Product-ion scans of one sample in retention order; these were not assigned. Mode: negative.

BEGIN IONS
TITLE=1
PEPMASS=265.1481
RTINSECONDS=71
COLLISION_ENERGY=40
50.171 50
52.464 66
53.606 56
96.959 999
137.494 60
173.662 60
175.829 58
265.148 888
END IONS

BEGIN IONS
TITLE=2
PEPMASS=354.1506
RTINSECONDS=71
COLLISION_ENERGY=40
84.965 126
99.925 999
156.066 120
301.791 245
345.077 151
354.150 856
END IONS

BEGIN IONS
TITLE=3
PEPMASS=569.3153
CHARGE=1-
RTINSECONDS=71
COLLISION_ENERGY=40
68.095 270
100.859 327
137.888 311
155.990 339
301.794 967
485.282 999
END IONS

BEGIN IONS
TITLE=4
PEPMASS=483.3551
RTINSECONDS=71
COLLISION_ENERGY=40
61.987 999
132.094 134
226.211 126
308.178 129
419.842 151
END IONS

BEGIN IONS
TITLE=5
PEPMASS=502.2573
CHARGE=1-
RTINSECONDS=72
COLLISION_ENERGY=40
56.953 168
78.958 215
97.970 165
134.083 199
242.043 212
277.217 999
301.791 260
END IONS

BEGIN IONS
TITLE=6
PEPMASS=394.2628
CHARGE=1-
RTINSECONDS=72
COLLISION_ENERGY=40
59.810 310
61.987 999
109.163 300
181.032 312
301.801 409
END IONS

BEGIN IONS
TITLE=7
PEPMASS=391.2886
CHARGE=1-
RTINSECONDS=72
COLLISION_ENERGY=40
59.013 999
200.220 30
207.951 27
301.772 33
301.805 53
342.031 29
END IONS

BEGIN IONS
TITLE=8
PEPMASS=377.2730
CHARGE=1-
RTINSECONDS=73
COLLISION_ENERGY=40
54.845 701
59.248 704
95.840 744
103.794 739
136.011 740
301.796 999
348.226 799
END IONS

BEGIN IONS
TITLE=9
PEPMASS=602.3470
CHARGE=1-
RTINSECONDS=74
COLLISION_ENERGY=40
56.085 367
149.070 407
181.001 446
299.289 484
301.774 430
301.806 510
303.232 999
462.459 458
525.435 396
END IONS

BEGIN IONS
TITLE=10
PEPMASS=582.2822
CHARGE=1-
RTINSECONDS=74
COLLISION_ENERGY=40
178.212 165
301.798 354
303.232 999
500.280 695
561.843 187
END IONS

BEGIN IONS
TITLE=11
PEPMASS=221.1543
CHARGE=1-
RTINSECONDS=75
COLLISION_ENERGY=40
61.052 9
96.892 9
141.962 10
205.123 18
221.154 999
END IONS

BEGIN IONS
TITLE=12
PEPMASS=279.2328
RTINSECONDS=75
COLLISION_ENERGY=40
60.996 62
108.575 63
176.850 61
279.233 999
END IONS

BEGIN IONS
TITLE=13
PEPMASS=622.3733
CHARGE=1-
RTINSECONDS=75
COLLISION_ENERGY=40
61.987 279
81.034 410
83.049 999
159.066 473
255.233 694
301.781 525
347.273 289
END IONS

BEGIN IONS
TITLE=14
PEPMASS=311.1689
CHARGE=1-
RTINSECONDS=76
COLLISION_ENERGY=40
51.585 65
74.456 65
96.560 73
158.434 85
183.012 339
226.566 70
311.169 999
END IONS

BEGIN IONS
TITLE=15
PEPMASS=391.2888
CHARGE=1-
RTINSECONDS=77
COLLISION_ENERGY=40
59.013 999
104.066 26
150.806 27
301.782 77
363.430 25
END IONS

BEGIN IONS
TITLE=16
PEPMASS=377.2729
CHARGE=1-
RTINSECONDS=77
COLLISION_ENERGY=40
59.395 298
79.761 342
288.630 278
301.790 999
END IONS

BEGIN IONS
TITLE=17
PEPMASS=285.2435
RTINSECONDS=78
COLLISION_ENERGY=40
59.013 122
63.057 106
202.987 207
217.003 91
239.238 520
241.088 84
241.131 117
285.243 999
END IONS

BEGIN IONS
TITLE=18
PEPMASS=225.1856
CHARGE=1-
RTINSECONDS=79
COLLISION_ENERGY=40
58.189 69
66.046 66
88.167 61
89.939 55
92.486 71
121.432 61
122.784 82
225.186 999
END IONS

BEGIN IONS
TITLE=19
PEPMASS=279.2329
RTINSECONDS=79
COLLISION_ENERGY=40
54.144 56
66.003 67
127.495 62
155.446 57
181.620 75
279.233 999
END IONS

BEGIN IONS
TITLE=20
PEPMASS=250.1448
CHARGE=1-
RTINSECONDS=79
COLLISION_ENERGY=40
138.004 34
158.814 26
229.783 33
250.145 999
END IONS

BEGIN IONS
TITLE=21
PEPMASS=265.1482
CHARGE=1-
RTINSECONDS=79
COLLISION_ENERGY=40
59.026 48
86.995 51
96.959 999
127.075 58
143.001 61
152.988 53
154.025 53
265.148 870
END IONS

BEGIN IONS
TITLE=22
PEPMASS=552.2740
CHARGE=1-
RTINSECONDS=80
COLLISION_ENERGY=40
78.958 447
97.052 417
283.351 372
301.787 682
325.958 441
327.235 999
518.246 398
END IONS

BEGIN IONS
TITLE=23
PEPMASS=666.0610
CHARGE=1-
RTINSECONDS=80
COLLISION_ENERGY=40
301.786 386
432.242 442
550.717 376
662.473 334
666.057 999
END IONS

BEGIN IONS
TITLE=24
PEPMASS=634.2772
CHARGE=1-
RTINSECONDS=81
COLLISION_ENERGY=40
78.958 321
140.011 334
281.157 293
301.796 999
327.232 315
552.271 427
END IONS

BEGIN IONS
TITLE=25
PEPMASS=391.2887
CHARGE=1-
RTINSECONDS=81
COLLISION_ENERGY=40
59.013 999
59.084 24
80.023 29
90.958 25
244.154 29
301.778 47
301.814 37
312.804 28
END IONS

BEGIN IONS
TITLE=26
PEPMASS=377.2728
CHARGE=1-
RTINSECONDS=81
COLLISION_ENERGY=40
63.978 679
149.957 644
248.138 588
292.866 671
301.789 999
END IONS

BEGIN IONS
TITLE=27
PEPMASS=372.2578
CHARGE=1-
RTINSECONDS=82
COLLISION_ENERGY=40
50.895 289
144.879 344
280.266 696
293.039 317
301.788 591
338.271 824
372.257 999
END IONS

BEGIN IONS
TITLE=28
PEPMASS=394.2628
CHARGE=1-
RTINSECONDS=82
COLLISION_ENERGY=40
61.987 999
122.110 253
301.788 422
313.381 264
386.719 249
END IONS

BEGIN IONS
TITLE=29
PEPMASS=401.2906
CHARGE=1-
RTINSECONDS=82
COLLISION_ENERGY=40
81.912 647
144.916 614
294.687 772
301.791 999
END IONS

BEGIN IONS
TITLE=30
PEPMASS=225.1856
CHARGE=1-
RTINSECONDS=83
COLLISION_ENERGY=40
54.724 39
54.805 49
59.279 43
64.079 44
69.356 41
113.266 41
119.269 39
120.132 42
225.186 999
END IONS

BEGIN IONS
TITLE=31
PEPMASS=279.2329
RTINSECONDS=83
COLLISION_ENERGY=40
59.997 54
81.607 52
236.127 53
279.233 999
END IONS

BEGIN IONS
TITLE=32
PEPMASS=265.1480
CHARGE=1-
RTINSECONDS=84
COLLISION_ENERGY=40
51.162 51
73.452 60
96.959 999
127.707 56
205.722 50
265.148 916
END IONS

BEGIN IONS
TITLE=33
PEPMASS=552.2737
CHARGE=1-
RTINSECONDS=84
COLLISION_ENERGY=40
71.085 154
78.958 376
140.011 264
171.987 187
209.261 169
213.011 162
242.042 184
283.243 379
301.775 477
327.232 999
421.071 171
552.272 365
END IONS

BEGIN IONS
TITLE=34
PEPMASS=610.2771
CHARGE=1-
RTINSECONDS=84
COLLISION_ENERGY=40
79.986 222
177.071 215
301.789 428
303.233 999
363.950 273
528.273 439
END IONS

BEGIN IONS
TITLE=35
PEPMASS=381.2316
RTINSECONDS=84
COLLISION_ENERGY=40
79.956 104
96.959 812
177.987 67
208.053 73
215.261 91
217.002 77
224.773 66
247.794 67
301.777 185
381.231 999
END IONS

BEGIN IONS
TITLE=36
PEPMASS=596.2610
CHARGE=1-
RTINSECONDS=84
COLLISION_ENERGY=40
204.229 290
301.804 545
303.234 999
400.094 339
528.275 612
547.357 341
END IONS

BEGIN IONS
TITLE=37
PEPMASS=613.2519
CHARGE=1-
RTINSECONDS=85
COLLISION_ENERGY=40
50.046 374
61.987 999
73.937 358
80.066 375
142.034 392
301.777 628
303.234 909
422.286 422
492.496 492
613.250 679
END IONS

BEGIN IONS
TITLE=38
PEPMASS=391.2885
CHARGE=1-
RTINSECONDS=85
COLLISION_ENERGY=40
56.033 22
59.013 999
124.115 34
301.804 48
END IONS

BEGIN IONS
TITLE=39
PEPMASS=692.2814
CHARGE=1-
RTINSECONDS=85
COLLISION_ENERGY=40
60.075 403
184.825 388
202.165 426
215.270 430
301.775 999
303.233 587
386.336 476
528.274 802
626.249 420
END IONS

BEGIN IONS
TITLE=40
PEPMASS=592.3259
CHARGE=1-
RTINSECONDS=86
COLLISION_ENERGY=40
95.118 428
279.233 999
301.788 669
532.314 462
553.129 373
END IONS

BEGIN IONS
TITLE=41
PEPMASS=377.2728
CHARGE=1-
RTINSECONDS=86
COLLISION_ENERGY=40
50.680 162
51.369 126
100.378 176
238.252 208
301.787 999
310.754 153
329.455 141
END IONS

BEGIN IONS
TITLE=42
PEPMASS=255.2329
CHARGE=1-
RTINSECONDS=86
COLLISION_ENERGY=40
71.138 11
255.233 999
END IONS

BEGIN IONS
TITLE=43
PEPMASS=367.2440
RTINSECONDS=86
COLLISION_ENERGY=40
55.308 555
57.460 532
62.922 576
75.544 553
76.778 661
80.699 572
243.659 548
301.780 999
END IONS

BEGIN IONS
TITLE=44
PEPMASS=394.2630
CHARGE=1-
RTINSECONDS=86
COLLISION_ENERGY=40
61.984 229
61.987 999
84.894 183
301.775 477
301.810 450
END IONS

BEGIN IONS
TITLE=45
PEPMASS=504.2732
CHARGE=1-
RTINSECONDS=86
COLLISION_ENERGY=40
101.871 164
158.841 172
222.771 159
279.233 999
301.798 325
381.435 168
END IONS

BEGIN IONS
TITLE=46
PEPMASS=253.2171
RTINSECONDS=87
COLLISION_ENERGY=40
199.986 20
253.217 999
END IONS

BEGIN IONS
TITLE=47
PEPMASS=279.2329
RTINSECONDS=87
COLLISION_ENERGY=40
54.899 75
57.964 67
78.108 62
114.944 59
279.233 999
END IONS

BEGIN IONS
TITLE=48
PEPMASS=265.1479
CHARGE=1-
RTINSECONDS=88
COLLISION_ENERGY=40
96.959 937
121.880 70
187.086 55
217.751 57
265.148 999
END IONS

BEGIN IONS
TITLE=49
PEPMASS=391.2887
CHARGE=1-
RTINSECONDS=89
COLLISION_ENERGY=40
56.029 25
59.013 999
62.084 23
70.998 22
86.953 26
119.946 26
138.067 27
301.790 41
331.266 27
END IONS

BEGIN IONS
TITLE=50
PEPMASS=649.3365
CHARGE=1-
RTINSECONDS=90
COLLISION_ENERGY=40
90.953 239
121.042 318
152.995 722
191.167 260
237.017 259
241.012 324
301.793 559
436.074 274
649.336 999
END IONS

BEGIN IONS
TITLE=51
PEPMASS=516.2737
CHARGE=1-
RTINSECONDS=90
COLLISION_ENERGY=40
61.987 397
78.958 332
158.865 335
184.055 288
188.084 310
291.234 999
301.785 423
396.686 363
END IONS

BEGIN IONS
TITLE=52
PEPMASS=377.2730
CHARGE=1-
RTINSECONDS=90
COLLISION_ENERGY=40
55.778 430
84.658 470
99.096 460
143.772 409
163.461 451
170.518 500
248.516 457
256.521 477
301.792 999
END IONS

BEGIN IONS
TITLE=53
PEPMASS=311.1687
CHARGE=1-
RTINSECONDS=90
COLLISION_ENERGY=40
53.015 58
183.011 441
184.938 67
271.170 69
301.781 88
311.169 999
END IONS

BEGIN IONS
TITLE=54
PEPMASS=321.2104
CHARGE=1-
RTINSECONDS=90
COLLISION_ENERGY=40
70.046 37
96.959 861
175.191 50
301.797 74
321.210 999
END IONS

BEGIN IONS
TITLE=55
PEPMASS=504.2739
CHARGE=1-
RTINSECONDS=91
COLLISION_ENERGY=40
75.014 109
78.958 118
206.815 108
279.233 999
301.795 293
379.214 106
END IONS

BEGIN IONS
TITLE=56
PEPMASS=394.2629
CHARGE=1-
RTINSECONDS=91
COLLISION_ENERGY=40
61.987 999
88.212 209
116.731 205
135.528 228
189.149 216
276.008 264
END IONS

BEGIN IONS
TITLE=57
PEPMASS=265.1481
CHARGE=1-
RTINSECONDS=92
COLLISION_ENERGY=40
96.959 999
143.131 57
164.673 59
265.148 981
END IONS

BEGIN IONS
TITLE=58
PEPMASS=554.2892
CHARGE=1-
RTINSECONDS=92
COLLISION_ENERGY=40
78.958 338
133.112 381
174.147 436
255.232 573
301.780 522
329.248 999
END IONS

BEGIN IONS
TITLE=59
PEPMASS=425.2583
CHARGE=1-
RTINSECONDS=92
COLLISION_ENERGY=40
96.959 621
252.168 108
301.782 161
425.260 999
END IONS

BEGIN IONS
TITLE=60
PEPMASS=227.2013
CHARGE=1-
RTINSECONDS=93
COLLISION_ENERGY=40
57.033 82
227.201 999
END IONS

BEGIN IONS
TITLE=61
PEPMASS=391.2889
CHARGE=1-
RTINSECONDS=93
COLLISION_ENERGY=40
58.933 30
59.013 999
301.787 45
321.879 25
END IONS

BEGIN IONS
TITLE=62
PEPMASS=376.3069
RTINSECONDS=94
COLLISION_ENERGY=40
59.012 999
174.004 112
END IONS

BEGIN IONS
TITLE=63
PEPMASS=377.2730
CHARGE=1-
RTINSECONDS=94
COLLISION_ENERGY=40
56.400 442
59.013 951
83.794 479
88.321 591
192.190 525
301.792 999
END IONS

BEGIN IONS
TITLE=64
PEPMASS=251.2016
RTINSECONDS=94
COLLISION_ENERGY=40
84.074 93
113.147 80
168.859 103
251.202 999
END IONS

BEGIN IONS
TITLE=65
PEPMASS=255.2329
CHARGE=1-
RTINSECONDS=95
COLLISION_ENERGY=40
154.946 19
255.233 999
END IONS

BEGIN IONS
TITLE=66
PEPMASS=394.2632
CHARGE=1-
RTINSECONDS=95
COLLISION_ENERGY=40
61.987 999
181.228 357
301.779 552
344.858 369
END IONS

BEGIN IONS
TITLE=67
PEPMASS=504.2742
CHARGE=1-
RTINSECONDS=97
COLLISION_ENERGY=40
69.935 176
78.958 281
174.857 252
279.234 999
301.792 263
END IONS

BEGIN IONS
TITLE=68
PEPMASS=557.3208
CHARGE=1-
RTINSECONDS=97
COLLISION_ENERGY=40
53.125 98
61.987 999
67.508 92
301.600 101
301.780 275
END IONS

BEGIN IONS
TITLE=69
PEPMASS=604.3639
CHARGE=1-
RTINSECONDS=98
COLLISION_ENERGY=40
59.012 479
191.014 559
220.908 448
300.927 466
301.775 533
305.249 999
END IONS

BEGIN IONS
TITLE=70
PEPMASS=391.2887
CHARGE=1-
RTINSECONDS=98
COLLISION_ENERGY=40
59.013 999
138.018 24
185.217 26
248.829 28
301.788 65
331.266 35
347.176 25
END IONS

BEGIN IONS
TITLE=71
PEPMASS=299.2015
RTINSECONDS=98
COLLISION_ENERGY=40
251.238 61
253.254 999
281.249 23
299.203 289
END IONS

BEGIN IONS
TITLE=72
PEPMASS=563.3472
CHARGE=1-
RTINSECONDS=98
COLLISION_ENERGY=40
95.129 220
281.249 999
301.806 324
329.731 237
506.326 388
END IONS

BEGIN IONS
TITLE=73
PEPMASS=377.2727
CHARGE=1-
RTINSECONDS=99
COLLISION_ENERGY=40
65.056 880
78.811 918
89.913 949
113.723 867
136.409 948
177.933 999
END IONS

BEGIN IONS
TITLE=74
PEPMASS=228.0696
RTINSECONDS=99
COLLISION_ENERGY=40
52.971 102
72.017 124
92.049 255
141.001 386
156.011 988
197.154 121
228.069 999
END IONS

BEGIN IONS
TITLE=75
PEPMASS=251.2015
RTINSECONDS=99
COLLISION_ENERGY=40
52.011 92
59.013 151
251.201 999
END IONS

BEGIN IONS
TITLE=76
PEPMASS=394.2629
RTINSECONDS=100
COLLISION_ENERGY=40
61.987 999
115.897 265
188.114 245
301.806 760
END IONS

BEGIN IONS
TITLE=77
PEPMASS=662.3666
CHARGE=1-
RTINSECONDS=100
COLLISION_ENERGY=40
59.012 999
63.039 156
122.151 205
123.084 161
136.924 176
140.975 190
141.016 675
161.142 163
301.796 442
332.184 200
427.012 188
END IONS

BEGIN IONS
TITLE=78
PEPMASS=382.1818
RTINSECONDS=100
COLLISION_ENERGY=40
94.889 96
99.925 999
175.853 84
181.939 79
301.802 88
382.181 602
END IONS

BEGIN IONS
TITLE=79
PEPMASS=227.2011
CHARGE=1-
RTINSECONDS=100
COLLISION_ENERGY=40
60.912 58
90.902 54
147.011 55
202.814 60
227.202 999
END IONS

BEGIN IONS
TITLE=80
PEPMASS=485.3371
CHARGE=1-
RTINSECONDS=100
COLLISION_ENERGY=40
75.957 126
130.039 131
287.744 145
288.293 999
301.792 222
357.298 122
416.159 137
END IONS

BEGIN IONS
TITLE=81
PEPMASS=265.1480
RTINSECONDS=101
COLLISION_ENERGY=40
57.341 49
57.424 44
70.823 51
71.777 50
89.666 46
96.959 999
104.651 49
115.817 47
116.359 51
153.394 56
207.229 49
265.148 944
END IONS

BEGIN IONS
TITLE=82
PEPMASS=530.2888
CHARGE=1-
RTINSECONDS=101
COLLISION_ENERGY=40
78.958 198
140.012 106
301.784 113
305.249 999
END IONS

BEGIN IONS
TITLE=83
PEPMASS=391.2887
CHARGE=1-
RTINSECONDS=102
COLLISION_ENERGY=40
59.013 999
65.029 21
168.061 23
213.261 24
301.807 29
336.690 20
END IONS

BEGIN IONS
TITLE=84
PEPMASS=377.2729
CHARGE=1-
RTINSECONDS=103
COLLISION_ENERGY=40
168.950 518
225.037 456
248.016 449
254.060 529
301.796 999
END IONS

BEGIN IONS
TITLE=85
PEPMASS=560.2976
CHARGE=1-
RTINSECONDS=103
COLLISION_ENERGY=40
74.994 158
281.249 999
301.772 281
301.805 263
478.294 385
END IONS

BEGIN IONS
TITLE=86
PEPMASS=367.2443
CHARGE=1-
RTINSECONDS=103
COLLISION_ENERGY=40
56.008 345
59.013 474
77.909 412
210.140 437
301.775 999
301.814 880
END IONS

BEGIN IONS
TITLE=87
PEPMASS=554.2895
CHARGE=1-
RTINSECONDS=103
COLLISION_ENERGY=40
78.958 268
267.799 146
285.260 166
301.805 258
312.279 173
329.250 999
345.967 165
377.877 165
END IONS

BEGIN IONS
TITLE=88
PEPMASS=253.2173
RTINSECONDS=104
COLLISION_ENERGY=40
121.986 22
253.217 999
END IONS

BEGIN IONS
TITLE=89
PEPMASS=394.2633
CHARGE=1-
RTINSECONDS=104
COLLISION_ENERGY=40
57.612 328
59.336 280
61.987 999
71.708 272
78.296 315
91.295 326
93.579 284
106.944 356
200.451 294
205.334 332
301.797 563
END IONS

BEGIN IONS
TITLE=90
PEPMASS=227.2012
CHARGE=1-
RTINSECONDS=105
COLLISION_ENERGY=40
82.985 53
148.988 59
227.201 999
END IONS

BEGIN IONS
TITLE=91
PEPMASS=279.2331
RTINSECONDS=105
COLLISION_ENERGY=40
215.321 63
279.233 999
END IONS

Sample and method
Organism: Homo sapiens
Mass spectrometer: Thermo Q Exactive HF hybrid Orbitrap
Study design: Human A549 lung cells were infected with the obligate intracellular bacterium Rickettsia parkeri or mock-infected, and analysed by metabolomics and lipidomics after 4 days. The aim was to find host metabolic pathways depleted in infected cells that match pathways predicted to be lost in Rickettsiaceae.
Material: A549 cells
Strain: A549
Treatment: mock infection (DMEM only)
Time: 4 days
Study: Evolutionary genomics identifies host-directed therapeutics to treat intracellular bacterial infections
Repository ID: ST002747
